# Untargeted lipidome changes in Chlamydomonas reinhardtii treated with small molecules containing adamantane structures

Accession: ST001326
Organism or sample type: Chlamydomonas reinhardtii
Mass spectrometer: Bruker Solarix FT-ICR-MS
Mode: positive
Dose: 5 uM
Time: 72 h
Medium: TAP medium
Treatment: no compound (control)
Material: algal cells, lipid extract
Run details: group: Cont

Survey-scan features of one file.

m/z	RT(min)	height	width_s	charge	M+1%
963.504	23.60	2.0e6	3	-	-
549.147	23.60	1.9e6	10	3	131
893.190	23.60	1.8e6	9	-	-
1785.614	23.61	6.9e6	7	-	-
1788.616	23.61	6.4e6	7	1	57
893.976	23.61	1.9e6	5	-	-
467.257	23.61	1.8e6	7	-	-
1811.663	23.63	3.8e6	10	1	59
937.579	23.63	2.7e6	5	-	-
1765.011	23.63	2.0e6	17	-	-
447.268	23.64	5.0e6	12	-	-
918.558	23.64	4.7e6	29	-	-
897.529	23.65	4.7e6	22	1	27
311.530	23.65	3.0e6	13	3	60
823.486	23.65	2.2e6	5	2	101
1791.860	23.65	2.0e6	3	-	-
1851.048	23.66	4.3e6	8	1	113
1809.661	23.66	3.6e6	10	1	119
1809.418	23.66	3.4e6	13	2	332
1850.911	23.66	2.7e6	4	1	97
1649.283	23.66	2.3e6	3	1	55
1810.776	23.67	6.6e6	9	-	-
1928.140	23.67	4.2e6	18	-	-
1924.014	23.67	3.0e6	4	-	-
1777.724	23.67	2.2e6	4	-	-
1812.655	23.67	1.9e6	8	-	-
1871.963	23.67	1.9e6	9	-	-
1482.958	23.67	1.8e6	9	-	-
1810.078	23.68	8.1e6	11	1	114
754.347	23.68	2.8e6	5	-	-
467.361	23.68	2.7e6	9	2	54
939.577	23.68	2.4e6	12	1	50
311.538	23.68	2.1e6	12	-	-
233.656	23.68	2.0e6	9	-	-
467.317	23.69	6.1e6	12	2	49
446.806	23.69	5.0e6	39	2	63
1810.425	23.69	4.4e6	13	1	74
1087.416	23.69	3.4e6	3	-	-
311.546	23.69	2.8e6	11	-	-
1851.186	23.69	2.6e6	8	1	96
905.404	23.69	2.0e6	12	-	-
467.351	23.69	1.9e6	7	2	57
297.880	23.69	1.9e6	37	3	54
1810.215	23.69	1.7e6	9	-	-
1646.764	23.70	8.1e6	5	1	128
467.342	23.70	2.0e6	6	-	-
1789.229	23.70	1.9e6	3	-	-
939.482	23.71	2.0e6	13	1	75
1570.983	23.71	1.7e6	15	1	131
1812.774	23.72	2.4e6	9	-	-
917.557	23.75	7.4e6	30	-	-
1615.972	23.75	6.1e6	12	1	109
1672.008	23.75	3.5e6	14	-	-
797.550	23.75	3.0e6	13	-	-
377.267	23.75	2.9e6	5	-	-
646.724	23.75	2.4e6	6	-	-
796.575	23.77	5.3e6	11	1	56
796.452	23.77	1.8e6	11	1	50
1673.011	23.78	3.7e6	11	1	78
1615.860	23.78	3.1e6	7	1	112
796.510	23.78	2.3e6	13	-	-
1089.464	23.78	1.9e6	17	-	-
1684.084	23.78	1.7e6	9	-	-
796.542	23.79	5.3e6	7	1	46
1923.996	23.79	3.0e6	13	-	-
1145.586	23.79	1.9e6	33	-	-
886.496	23.80	6.1e6	8	-	-
1641.732	23.80	2.1e6	11	1	121
918.537	23.81	4.0e6	12	-	-
1642.464	23.81	3.2e6	13	1	70
766.495	23.81	2.8e6	12	1	51
917.391	23.82	4.3e6	31	1	64
917.497	23.82	4.0e6	7	1	64
766.543	23.82	3.8e6	12	1	47
1777.692	23.82	3.2e6	13	1	128
1777.374	23.82	2.2e6	21	1	130
885.377	23.84	7.0e6	21	1	60
918.464	23.84	4.0e6	33	-	-
978.606	23.84	2.0e6	25	-	-
766.429	23.84	1.9e6	12	1	35
893.242	23.85	6.1e6	15	-	-
1932.291	23.85	5.0e6	13	-	-
951.571	23.85	2.3e6	35	-	-
646.823	23.85	2.3e6	4	-	-
446.790	23.86	4.7e6	11	1	24
1940.669	23.86	4.6e6	31	-	-
577.484	23.86	1.8e6	5	-	-
1087.462	23.87	3.5e6	17	1	68
443.236	23.87	2.0e6	37	2	30
1087.305	23.88	3.0e6	39	1	73
893.953	23.88	2.8e6	5	-	-
647.277	23.88	2.0e6	6	-	-
1784.679	23.89	3.1e6	12	-	-
1670.058	23.89	2.8e6	25	-	-
892.949	23.89	1.8e6	13	-	-
917.529	23.90	7.1e6	12	-	-
442.752	23.90	2.0e6	37	2	49
1790.687	23.91	3.1e6	22	-	-
646.810	23.91	2.6e6	6	-	-
1872.958	23.91	1.7e6	22	-	-
